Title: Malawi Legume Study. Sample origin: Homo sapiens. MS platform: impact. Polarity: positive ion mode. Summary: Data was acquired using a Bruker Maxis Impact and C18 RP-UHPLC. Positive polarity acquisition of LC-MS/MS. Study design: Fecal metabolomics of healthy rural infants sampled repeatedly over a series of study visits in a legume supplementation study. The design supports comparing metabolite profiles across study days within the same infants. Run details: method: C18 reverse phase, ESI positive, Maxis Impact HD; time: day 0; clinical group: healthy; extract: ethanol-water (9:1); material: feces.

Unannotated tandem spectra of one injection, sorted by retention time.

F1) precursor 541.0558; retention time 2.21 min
116.0276 3
127.0899 4
156.0119 50
158.0091 6
160.1698 4
270.9653 3
271.0314 100
272.0012 5
272.0343 4
273.0292 12
401.0244 6
427.1991 3
460.9763 4
463.9673 4

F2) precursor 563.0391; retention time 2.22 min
156.0124 11
158.0064 3
247.0752 4
271.0337 4
292.9743 5
293.0136 100
294.0164 7
295.0075 20
311.0196 11
344.9996 9
350.1597 4
363.0166 4
489.9120 5
561.2134 4

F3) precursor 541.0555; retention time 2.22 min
156.0108 59
207.7629 4
229.1575 4
271.0308 100
272.0342 11
273.0303 9
274.0344 5
373.9649 4
382.0458 4
387.0673 7
401.9971 4
426.0934 5
457.1378 4
510.9691 6

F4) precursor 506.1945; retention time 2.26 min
84.0450 7
136.0743 17
201.1247 8
220.0949 7
235.0733 8
269.1247 31
315.1321 100
316.1371 21
317.1499 7
433.1736 11
462.1737 9
478.2014 15
489.1721 15
506.1905 42

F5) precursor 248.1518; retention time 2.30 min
112.1104 8
113.0753 7
119.0488 12
120.0567 7
129.1369 14
131.0497 7
155.1167 39
178.0735 6
210.0693 11
212.1755 6
225.0907 84
226.0957 16
229.2018 49
248.1531 100

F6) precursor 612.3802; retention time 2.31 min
118.0858 100
286.1451 9
296.1281 11
323.4027 9
376.9405 9
435.4883 14
450.9253 11
459.9264 10
465.2262 9
466.1991 12
495.2997 43
511.8868 9
541.0076 14
594.0544 9

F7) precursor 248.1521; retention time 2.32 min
101.0714 4
112.1081 8
119.0493 7
129.1398 8
155.1177 34
207.0800 4
211.0713 5
225.0908 100
226.0914 20
227.1488 9
229.2056 38
230.2046 4
240.1347 6
248.1518 84

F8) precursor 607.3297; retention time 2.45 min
171.0652 10
173.1299 24
174.1347 11
189.0826 13
258.1159 12
335.1014 11
476.2331 12
496.3768 11
522.7190 10
534.0784 11
571.3038 14
589.3117 13
590.2947 10
607.3235 100

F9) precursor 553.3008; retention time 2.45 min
100.0780 20
129.1380 13
188.1071 7
211.0327 7
294.9919 7
323.9689 10
334.3448 7
395.1322 7
437.2100 11
443.4251 8
491.1647 7
507.0078 8
535.2705 10
553.3018 100

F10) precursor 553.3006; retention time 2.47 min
100.0764 14
112.1148 12
120.0767 9
164.0718 10
200.1369 10
279.1354 17
349.1293 10
359.0919 10
421.0905 10
437.2154 15
444.2512 12
463.9858 12
466.1849 13
553.3004 100

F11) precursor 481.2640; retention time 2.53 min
87.0562 9
168.0256 10
177.1145 12
187.1081 10
194.0826 10
216.0119 9
295.8216 12
306.9792 13
324.9799 9
369.1809 10
389.1266 10
398.0223 10
399.3748 10
481.2591 100

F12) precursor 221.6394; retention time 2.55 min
95.0612 4
107.0499 100
108.0540 11
112.0945 4
121.0411 3
121.0637 5
134.9432 6
149.0586 6
189.0029 4
191.9990 4
206.1173 45
207.1208 10

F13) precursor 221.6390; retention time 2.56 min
77.0361 4
107.0494 100
108.0506 12
121.0628 10
133.9252 3
139.1000 3
149.0613 5
206.1181 34

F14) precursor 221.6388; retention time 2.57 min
79.0505 4
84.0828 8
95.0595 5
107.0498 100
108.0541 21
113.0660 5
121.0625 6
149.0643 6
160.0744 4
201.0941 5
203.1358 4
204.1243 4
206.1190 40
207.1345 4

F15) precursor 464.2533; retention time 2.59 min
86.0959 7
101.1079 7
169.0687 7
212.9206 10
215.0722 7
252.0879 7
296.9286 11
301.9026 10
319.0583 8
359.9099 9
368.1044 11
419.1461 9
440.4991 9
464.2513 100

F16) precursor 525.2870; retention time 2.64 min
135.0534 10
136.0756 13
174.0437 10
229.1570 25
269.0420 14
285.0633 10
298.2047 11
314.0945 10
355.2110 11
389.8878 11
405.4370 15
407.1753 10
523.2912 12
525.2911 100

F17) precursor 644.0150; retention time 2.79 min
240.0203 9
273.0049 8
312.1255 8
342.8458 9
351.0262 12
405.9872 8
432.4311 8
456.3044 11
517.5569 9
518.0089 9
520.7814 9
521.7947 8
607.1265 8
644.0163 100

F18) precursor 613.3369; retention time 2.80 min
135.0838 9
291.9115 11
307.1014 10
390.0308 9
421.0733 11
454.0492 11
465.1312 9
498.0182 14
508.2417 9
544.2546 9
565.1138 10
603.5527 11
610.3065 9
613.3423 100

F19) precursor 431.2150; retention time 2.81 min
86.0949 14
123.0428 21
143.1186 11
171.2092 12
179.0654 12
217.0457 12
236.1259 37
253.1524 30
267.1732 11
307.1830 13
308.1975 28
405.2551 13
421.8804 11
431.2193 100

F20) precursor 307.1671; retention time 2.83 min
124.0752 28
136.0781 32
138.0929 21
152.0721 27
164.0702 100
165.0742 25
166.0826 14
182.0239 13
182.0841 39
184.0959 20
257.1471 14
289.1540 32
305.1731 19
307.1704 16

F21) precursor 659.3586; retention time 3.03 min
157.0654 10
180.0962 11
222.1222 12
226.1556 16
228.0925 14
229.1554 36
369.0154 13
377.1463 12
395.0137 11
398.4732 12
493.2981 21
519.2880 10
620.0727 10
659.3568 100

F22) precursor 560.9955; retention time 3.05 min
153.1510 14
161.0911 36
169.1342 22
189.0865 26
190.0871 15
197.1306 16
215.1379 21
470.4186 14
498.3090 100
498.9708 29
499.3063 46
512.1569 15
517.1694 14
555.3315 20

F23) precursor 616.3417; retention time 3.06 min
229.1527 94
243.9403 100
245.9232 49
246.9191 74
247.9317 67
267.9460 50
287.9482 71
289.9417 69
291.9383 56
351.9652 56
393.9653 67
413.9785 54
540.0042 76
558.0131 67

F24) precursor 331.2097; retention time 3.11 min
121.0972 9
122.0555 10
149.0562 36
149.1365 12
161.1023 11
222.0539 9
226.1398 10
254.1295 11
255.0236 10
270.3014 11
286.0658 11
307.1470 9
329.2019 13
331.2074 100

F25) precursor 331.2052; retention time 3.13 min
94.0085 7
95.0857 21
103.0351 8
126.0275 9
149.0568 15
198.0394 8
281.1207 8
282.1187 15
286.9597 8
293.2260 11
295.2072 8
296.0263 8
329.1928 20
331.2084 100

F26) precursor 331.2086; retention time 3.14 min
89.0648 5
93.0720 4
134.0143 6
174.1200 7
180.1006 7
198.0228 4
222.0376 6
236.0047 5
248.0889 5
255.9708 5
284.6940 5
320.1702 5
329.1935 12
331.2091 100

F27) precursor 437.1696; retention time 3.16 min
86.0957 13
282.8730 11
290.0617 12
306.0561 11
321.0751 11
335.0520 11
351.9355 11
378.0993 59
379.1024 17
397.0244 11
400.8941 11
407.1672 12
420.1489 39
437.1747 100

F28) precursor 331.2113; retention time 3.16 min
112.9851 9
124.0779 9
133.0350 8
193.0780 9
195.0558 11
204.0984 9
229.1944 8
244.1934 9
246.9723 9
267.1963 13
285.9420 10
322.0815 9
329.1972 14
331.2067 100

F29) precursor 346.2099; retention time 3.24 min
125.0791 15
130.0692 14
185.0228 10
222.1144 15
228.9045 11
252.0969 10
300.1299 12
304.0643 15
310.0504 12
314.6588 12
320.0053 13
325.6651 13
336.0139 11
346.2115 100

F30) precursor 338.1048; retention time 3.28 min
112.0270 24
131.0048 26
166.0894 39
167.0150 26
198.0851 23
237.0482 24
263.0056 53
268.9700 24
281.0699 29
285.1104 24
298.1036 27
330.6995 23
333.8058 24
338.1076 100

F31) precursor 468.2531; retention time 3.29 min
181.1035 10
210.1208 13
226.1115 11
271.1383 15
282.0587 11
285.1560 43
314.1024 11
335.1939 11
344.1266 13
344.1748 100
345.1774 15
407.7642 13
456.7323 11
468.2503 67

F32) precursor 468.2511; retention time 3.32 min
86.0942 11
150.0576 9
201.1237 12
212.1275 17
213.1254 8
270.1348 14
271.1396 21
285.1607 24
343.1642 14
344.1394 11
344.1740 83
345.1737 11
466.1714 13
468.2497 100

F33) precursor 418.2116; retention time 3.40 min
114.1184 8
120.0820 8
188.1040 8
202.1282 8
218.0963 13
234.1159 13
235.1231 13
279.1243 8
292.1159 8
294.1378 100
295.1380 18
340.0165 11
416.3040 9
418.2151 61

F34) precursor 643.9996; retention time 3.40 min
225.9422 11
274.1181 10
309.3264 11
317.1525 13
351.3859 10
376.1778 15
424.3776 11
424.9413 11
498.3834 12
510.0467 10
526.5292 11
595.9805 12
640.9879 16
644.0070 100

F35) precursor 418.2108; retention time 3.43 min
120.0839 16
132.0798 12
149.0127 11
218.0980 10
233.1086 24
234.1133 27
235.1166 11
249.1438 15
294.1351 100
295.1319 19
304.9142 12
357.1621 10
416.2990 66
418.2092 59

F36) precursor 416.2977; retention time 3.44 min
86.0990 9
95.0826 9
107.0890 9
120.0791 9
144.1015 9
213.9820 7
220.1033 7
237.1852 10
293.1435 11
294.1370 49
294.9229 10
295.1409 13
414.2404 13
416.3017 100

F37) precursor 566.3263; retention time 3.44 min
111.0417 7
166.0207 5
286.1263 5
287.0925 5
343.1829 6
367.1731 5
382.4375 6
388.2953 5
401.8918 6
423.2999 5
450.3476 12
468.3602 100
469.3642 40
470.3658 8

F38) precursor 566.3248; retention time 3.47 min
326.1716 11
398.1013 14
423.9870 10
448.6566 12
450.3420 13
454.7084 12
468.3604 100
469.3624 56
473.4451 13
485.4063 12
501.2325 17
538.2627 13
555.9333 12
566.3235 20

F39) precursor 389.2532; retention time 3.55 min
117.0597 7
126.0917 11
138.0999 7
212.9249 7
215.0261 7
219.9541 8
245.1437 8
273.1232 7
295.0809 8
324.6771 14
357.7153 8
365.1450 10
387.2360 10
389.2494 100

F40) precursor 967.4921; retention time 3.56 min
129.0482 3
242.1228 3
281.0638 10
299.0771 5
343.0619 11
361.0757 22
439.1774 4
629.4132 19
630.4027 7
644.0217 3
732.0573 3
882.2341 3
964.4638 4
967.4901 100

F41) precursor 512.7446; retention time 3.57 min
185.1384 6
219.1701 7
261.0352 6
279.0351 16
335.0318 24
437.2286 8
492.2248 6
492.7317 13
501.2381 100
501.7347 50
501.8705 6
502.2479 16
503.2238 9
512.7433 8

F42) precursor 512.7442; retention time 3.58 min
189.0054 8
201.0061 19
279.0416 31
335.0307 15
352.0684 7
353.0340 8
410.2636 7
492.7446 12
494.7295 7
501.2343 100
501.7384 76
502.2358 17
502.7420 9
512.7499 12

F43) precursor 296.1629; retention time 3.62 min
87.9756 9
96.0844 9
110.0583 20
124.0751 100
125.0837 79
126.0888 27
132.0790 23
196.0981 14
211.1195 25
213.1294 9
269.1273 23
277.1341 12
283.1378 11
296.1611 67

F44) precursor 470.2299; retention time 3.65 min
156.0797 10
162.1305 12
180.1046 13
213.0977 17
286.1603 11
328.6572 12
345.1457 100
345.2126 11
346.1399 13
380.0246 11
393.9893 11
467.3033 12
468.2711 22
470.2263 39

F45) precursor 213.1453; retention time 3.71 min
81.0703 9
84.9591 6
99.9882 5
104.0094 5
105.0677 6
131.0058 9
131.9286 5
143.9974 21
146.9945 6
162.0053 5
188.9877 7
195.0628 5
213.1485 100

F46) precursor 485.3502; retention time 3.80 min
96.9903 46
162.1397 41
180.1017 68
210.8983 41
219.0037 73
239.1233 44
271.2118 50
284.1165 41
329.2447 55
343.1655 44
359.1632 100
450.3616 41
468.3576 44
483.7719 41

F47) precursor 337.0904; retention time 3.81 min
103.0399 63
120.0795 54
124.0769 59
125.0909 63
187.2327 67
220.0432 61
227.0750 52
296.1519 54
302.1578 100
302.2079 52
324.1433 74
327.6774 94
335.0542 65
335.1941 61

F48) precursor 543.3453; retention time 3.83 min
126.1005 4
212.1499 4
302.9203 4
355.1392 4
410.3365 18
411.3474 6
419.2111 5
427.3737 16
428.3584 11
445.3764 100
446.3806 34
446.4525 3
447.8693 4
463.3914 11

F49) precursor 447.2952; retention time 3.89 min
97.0255 11
97.0866 11
136.1388 11
174.0553 10
183.0358 13
303.0277 15
318.9219 10
323.1167 10
387.1919 13
415.4900 14
417.1563 12
436.2212 12
437.7175 11
447.2904 100

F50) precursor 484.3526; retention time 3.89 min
147.0791 9
166.0912 10
169.0518 10
190.1368 7
263.0281 9
272.9950 12
280.1754 8
302.1784 7
333.1077 9
359.1066 8
366.1051 7
403.0893 9
414.6655 10
484.3528 100

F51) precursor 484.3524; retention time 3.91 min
93.0700 6
95.0602 13
169.0671 6
189.1676 7
228.1561 7
237.1494 7
241.1552 6
245.1356 7
343.1628 9
391.2400 7
431.2896 9
448.2529 8
478.2750 7
484.3547 100

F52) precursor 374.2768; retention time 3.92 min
133.1005 5
145.1021 5
147.1171 5
159.1169 6
171.1169 4
207.1376 4
213.1632 10
241.1960 4
245.1550 4
337.2530 6
355.2629 100
356.2662 27
357.2706 5
374.2766 7

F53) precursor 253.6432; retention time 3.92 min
130.0500 20
145.0989 16
150.0625 20
161.1292 16
173.0282 13
190.0918 13
194.0968 14
197.1009 21
203.0983 25
206.1118 41
224.1269 100
233.1298 40
236.1364 16
242.1366 87

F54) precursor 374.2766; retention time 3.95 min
119.0826 5
133.1016 4
147.1159 6
157.1003 5
159.1145 5
161.1332 6
171.1176 4
173.1330 6
211.1487 4
213.1637 8
245.1510 7
337.2523 6
355.2618 100
356.2646 20

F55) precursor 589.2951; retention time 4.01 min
333.1834 12
343.1652 100
344.1662 21
346.1903 11
395.2182 8
413.2321 13
431.2563 9
464.2145 8
465.2251 10
466.2276 11
467.2381 15
511.1983 12
529.2117 13
589.2991 18

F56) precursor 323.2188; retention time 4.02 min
96.0783 9
99.0384 8
117.0600 8
125.0213 11
136.0233 8
197.1380 7
208.0936 10
216.0991 7
278.0976 7
280.1224 7
305.1140 7
321.1242 9
321.2131 8
323.2220 100

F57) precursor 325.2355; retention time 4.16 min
81.0686 7
92.0646 8
107.0876 14
184.0387 7
208.2268 10
245.1398 7
270.9735 7
285.0430 7
289.9474 10
290.1236 7
295.6989 8
298.1251 9
316.6844 7
325.2339 100

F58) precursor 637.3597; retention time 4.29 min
180.0990 21
206.1215 21
222.1135 100
224.1217 9
271.1398 12
320.9005 8
344.1730 22
347.1965 70
348.1985 19
468.2846 9
473.3099 9
571.2455 9
593.1315 8
617.2510 11

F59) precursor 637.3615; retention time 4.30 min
180.1046 26
206.1147 18
222.1129 100
223.1136 14
244.1064 11
269.1292 12
285.1568 17
343.1605 17
344.1728 15
347.2013 96
348.2084 14
395.9794 12
443.7787 11
512.5577 11

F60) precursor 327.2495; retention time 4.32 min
101.0196 7
127.0767 7
131.1195 7
137.0187 6
156.0810 7
197.0857 6
202.9964 6
210.1356 6
245.0655 7
294.0944 6
294.2108 6
315.0733 6
325.1628 8
327.2517 100

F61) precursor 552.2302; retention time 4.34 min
251.0952 3
395.2259 16
396.2271 7
413.2349 29
414.2389 7
431.2469 13
449.2629 3
493.1927 8
494.1981 4
511.2042 22
512.2144 7
529.2149 100
530.2199 19
531.2208 9

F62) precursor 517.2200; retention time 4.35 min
127.1163 7
142.9391 100
144.9321 9
162.1151 17
220.9154 8
234.1524 6
295.2143 8
301.0475 7
321.3058 8
362.7643 8
470.0154 8
471.1787 9
515.2910 7
517.2188 82

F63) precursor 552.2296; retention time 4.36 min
163.1471 4
395.2245 12
396.2226 5
413.2376 27
414.2371 9
431.2479 21
432.2521 5
493.1918 13
511.2054 19
512.2106 8
513.1934 4
529.2129 100
530.2140 25
531.2128 6

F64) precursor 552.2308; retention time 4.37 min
251.0957 4
395.2272 17
396.2281 5
413.2382 30
431.2490 20
432.2461 5
449.2549 4
493.1941 21
511.2035 35
512.1996 6
529.1390 5
529.2142 100
530.2188 23
531.2103 9

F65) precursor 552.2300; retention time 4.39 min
395.2233 8
396.2244 5
413.2369 22
414.2415 7
431.2505 12
432.2562 5
493.1925 14
494.1936 3
511.1994 15
512.2051 10
529.1245 4
529.2146 100
530.2157 23
531.2220 5

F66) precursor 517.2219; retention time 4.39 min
142.9388 100
160.9540 7
192.1106 6
208.1397 7
278.1381 8
348.1129 6
357.2831 15
418.2499 7
437.7328 6
448.2001 8
466.4698 7
515.2471 8
515.3273 6
517.2275 58

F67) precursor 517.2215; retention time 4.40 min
95.0839 5
133.1019 5
136.1172 4
142.9388 100
160.9453 6
202.1678 4
254.1555 4
275.1884 4
357.2799 8
446.1924 6
457.1760 5
479.3552 6
498.1299 5
517.2211 33

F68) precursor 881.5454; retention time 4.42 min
159.1208 23
185.1329 13
355.2624 100
356.2667 28
357.2693 13
373.2721 89
374.2757 40
385.3023 13
391.2880 14
409.2961 62
410.2945 18
603.2815 15
784.5791 12
878.4428 15

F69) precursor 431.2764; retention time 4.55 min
160.9886 2
199.1551 2
221.1447 2
239.1842 3
313.2368 2
319.1255 2
338.4183 2
355.2646 6
356.2643 3
377.1730 2
380.4395 2
413.2938 3
429.2410 3
431.2776 100

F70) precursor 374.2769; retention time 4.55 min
133.1011 4
145.1025 4
159.1181 5
199.1470 8
213.1643 8
227.1786 5
239.1792 9
245.1552 6
254.2003 7
255.2077 4
337.2512 5
355.2629 100
356.2657 30
374.2793 10

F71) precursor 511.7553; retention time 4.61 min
85.0312 4
129.0529 5
161.1329 5
215.1764 4
219.0145 4
279.0389 7
293.0158 4
425.1016 6
481.0859 14
491.2442 13
500.2469 100
500.7481 50
501.2533 13
511.7522 6

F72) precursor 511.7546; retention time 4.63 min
139.1087 5
175.1476 9
201.0061 4
203.1743 4
207.0353 5
275.0122 5
279.0389 13
335.0304 6
481.0921 8
491.7448 6
500.2480 100
500.7518 49
501.2590 17
511.7610 7

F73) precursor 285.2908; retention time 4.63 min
86.0993 20
95.0869 7
103.1276 7
136.9911 6
149.0049 8
176.1003 9
200.2031 8
237.1475 6
245.9112 7
258.9268 8
268.2614 10
269.2732 6
274.2683 6
285.2939 100

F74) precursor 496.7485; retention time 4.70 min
142.9350 12
170.9959 8
231.0195 9
249.0302 15
305.0186 16
451.0735 15
476.2402 13
476.7458 8
485.2404 100
485.6850 13
485.7466 78
486.2460 17
486.7470 9
496.7530 13

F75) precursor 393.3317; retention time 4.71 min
83.0596 8
95.0597 66
112.0859 82
239.1215 5
252.9213 6
263.2348 6
271.0633 5
287.0472 5
356.3076 14
374.3158 100
375.3169 27
376.3247 7
391.3026 5
393.3312 90

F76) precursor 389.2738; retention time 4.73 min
81.0706 10
95.0624 15
112.0869 44
187.1144 7
235.1681 8
274.1141 8
341.0603 7
353.2513 19
355.2660 7
371.2545 10
374.3156 100
375.3307 11
387.2785 7
389.2702 79

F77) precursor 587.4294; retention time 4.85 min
213.1142 5
302.2010 16
302.7017 6
305.2088 100
306.2123 17
443.3110 13
443.8125 8

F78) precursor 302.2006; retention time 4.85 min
81.0705 5
95.0852 6
98.9751 16
116.9866 5
124.0288 12
133.0343 6
143.0011 4
161.0895 9
170.0972 29
179.1015 17
191.1004 5
213.1143 37
263.1347 6
302.2016 100

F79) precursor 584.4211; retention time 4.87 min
170.0967 6
179.1003 3
213.1140 12
302.2008 36
302.7023 14
303.2034 3
305.2086 100
306.2115 11
443.3111 40
443.8127 25
444.3143 8

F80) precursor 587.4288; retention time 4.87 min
170.0960 4
179.1021 3
213.1149 8
302.2007 24
302.7024 10
305.2087 100
306.2122 18
443.3115 19
443.8128 11
444.3136 5

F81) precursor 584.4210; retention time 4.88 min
170.0964 5
179.1014 4
213.1150 9
302.2003 31
302.7019 12
303.2023 3
305.2086 100
306.2129 10
443.3116 38
443.8124 20
444.3146 7

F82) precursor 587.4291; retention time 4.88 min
170.0966 3
213.1143 7
302.2007 17
302.7021 8
305.2085 100
306.2118 17
443.3109 18
443.8134 11

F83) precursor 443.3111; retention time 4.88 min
111.0204 5
124.0274 7
161.0914 4
170.0964 17
179.1005 13
213.1130 13
263.1314 5
293.1984 3
302.2009 100
302.7036 36
303.2026 8
322.7126 4
443.3135 13

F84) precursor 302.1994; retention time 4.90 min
95.0855 6
98.9770 13
99.0206 6
111.0212 6
124.0264 8
143.0057 7
161.0947 6
170.0990 21
204.1102 6
213.0679 6
213.1148 49
263.1370 8
293.1984 6
302.2005 100

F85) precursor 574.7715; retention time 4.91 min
127.0383 12
145.0477 13
170.9967 13
189.1634 11
201.1649 9
279.0393 18
425.0955 16
481.0906 26
482.0876 10
563.2661 100
563.7672 44
564.2646 17
564.7589 8
574.7746 12

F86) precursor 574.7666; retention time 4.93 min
127.0383 10
351.2035 11
425.0976 25
443.3378 10
474.1868 10
481.0845 34
499.0887 12
558.3055 11
563.2621 100
563.7610 31
564.2684 21
564.7705 21
573.1534 12
574.7650 12

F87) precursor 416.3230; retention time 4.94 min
145.0478 9
170.9842 11
171.1019 11
175.0861 12
209.1296 10
212.9153 11
228.0865 11
264.2604 10
355.3040 10
381.3183 10
382.3176 17
384.1343 15
393.0176 10
416.3243 100

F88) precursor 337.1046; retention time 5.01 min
110.0693 15
141.0940 7
165.0212 10
227.1913 7
230.8843 7
231.9509 11
264.9760 8
270.0328 8
294.0737 9
315.8987 8
327.1894 12
330.2226 7
335.2139 10
337.1009 100

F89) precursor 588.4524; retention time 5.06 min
171.1043 7
180.1088 9
304.2162 50
304.7175 18
305.2197 5
307.2242 100
308.2283 10
446.3344 44
446.8359 25
447.3376 7

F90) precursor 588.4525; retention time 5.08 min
171.1042 6
180.1088 8
295.2112 3
304.2163 50
304.7182 18
305.2188 4
307.2246 100
308.2276 10
446.3350 43
446.8361 26
447.3388 7

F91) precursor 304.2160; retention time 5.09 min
95.0873 3
98.9756 2
109.1024 2
141.0945 1
162.0970 5
171.1020 13
180.1087 23
192.1102 4
265.1489 4
283.1611 3
284.1654 2
286.2036 1
295.2107 5
304.2165 100
